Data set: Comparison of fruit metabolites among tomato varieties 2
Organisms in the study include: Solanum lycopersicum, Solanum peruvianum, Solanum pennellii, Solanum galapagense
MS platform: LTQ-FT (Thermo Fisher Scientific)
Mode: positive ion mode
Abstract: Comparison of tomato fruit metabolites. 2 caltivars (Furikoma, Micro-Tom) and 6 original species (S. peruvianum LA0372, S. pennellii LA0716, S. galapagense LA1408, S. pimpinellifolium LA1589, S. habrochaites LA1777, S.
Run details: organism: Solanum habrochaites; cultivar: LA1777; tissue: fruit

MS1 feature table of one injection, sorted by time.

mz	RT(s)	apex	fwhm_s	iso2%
235.169	632	3.3e3	14	-
294.264	634	2.4e4	24	-
539.621	634	8.4e3	37	-
541.281	634	7.9e3	37	-
332.134	638	3.2e4	12	-
810.432	638	1.2e4	72	-
359.746	638	5.6e3	17	-
198.185	640	1.3e4	16	-
811.373	640	5.3e3	52	-
641.270	640	3.8e3	17	-
162.076	642	5.8e3	11	-
1102.664	642	5.5e3	55	-
295.267	645	4.8e3	57	-
1495.764	647	5.9e3	15	-
610.273	649	2.3e4	252	-
171.076	649	1.0e4	13	-
235.169	649	3.8e3	16	-
143.118	651	9.7e3	44	-
359.749	651	6.5e3	23	-
236.184	653	2.7e4	18	-
171.076	653	1.2e4	14	-
377.035	653	3.1e3	24	-
252.217	655	1.1e4	24	-
1119.723	655	8.8e3	89	-
230.990	655	3.4e3	14	-
198.185	657	1.5e4	49	-
235.183	657	1.2e4	10	-
195.088	659	1.6e4	68	-
359.743	659	5.9e3	35	-
1139.649	661	5.1e3	37	-
470.356	663	6.2e3	20	-
222.097	663	5.7e3	21	-
1146.752	666	8.1e3	65	-
812.418	666	7.5e3	80	-
551.853	666	7.1e3	70	-
545.943	668	7.9e3	10	-
163.060	668	7.5e3	12	-
224.185	668	6.4e3	56	-
279.159	668	6.2e3	34	-
307.083	670	4.2e4	15	-
207.159	670	1.1e4	60	-
810.448	670	4.3e3	12	-
294.264	672	2.4e4	57	-
541.281	672	1.1e4	45	-
1147.753	672	4.8e3	10	-
380.026	674	1.2e4	19	-
168.065	674	1.1e4	28	-
469.353	676	1.8e4	98	-
539.617	676	8.1e3	27	-
553.261	676	5.9e3	29	-
360.150	676	5.8e3	54	-
204.087	678	2.1e4	58	-
391.284	678	1.1e4	42	-
610.294	678	1.0e4	102	-
378.042	678	6.0e3	101	-
163.060	680	7.6e3	23	-
378.023	680	6.0e3	19	-
142.097	680	5.5e3	78	-
607.263	680	4.7e3	15	-
252.217	682	1.1e4	48	-
143.118	682	7.4e3	23	-
359.749	682	7.1e3	21	-
269.813	684	7.7e3	43	-
470.357	684	6.5e3	23	-
819.413	684	6.3e3	15	-
609.241	684	3.8e3	10	-
339.154	686	1.8e4	12	-
266.232	686	1.8e4	37	-
381.035	686	1.5e4	76	-
308.000	686	1.0e4	141	-
204.087	688	1.5e4	17	-
142.097	690	7.3e3	11	-
540.946	692	2.2e4	93	-
286.092	692	5.5e3	20	-
195.088	694	1.3e4	20	-
1118.720	694	1.2e4	84	-
818.912	694	1.2e4	85	-
279.159	694	5.2e3	14	-
250.209	696	6.1e3	22	-
612.208	698	7.8e3	78	-
286.103	700	1.6e4	21	-
324.207	700	1.2e4	11	-
810.949	700	4.3e3	17	-
198.185	702	1.2e4	9	-
382.029	702	9.7e3	46	-
286.103	703	6.2e4	5	-
245.077	703	4.9e4	7	-
380.036	703	5.8e3	18	-
551.351	705	8.7e3	11	-
236.184	707	2.7e4	13	-
264.071	707	1.0e4	14	-
284.134	707	9.8e3	7	-
605.254	709	5.1e4	7	-
398.201	709	4.5e4	8	-
267.107	709	2.3e4	9	-
610.211	709	1.0e4	41	-
132.102	710	3.5e4	15	-
380.300	712	4.0e4	10	-
338.253	712	2.3e4	13	-
341.160	712	1.3e4	11	-
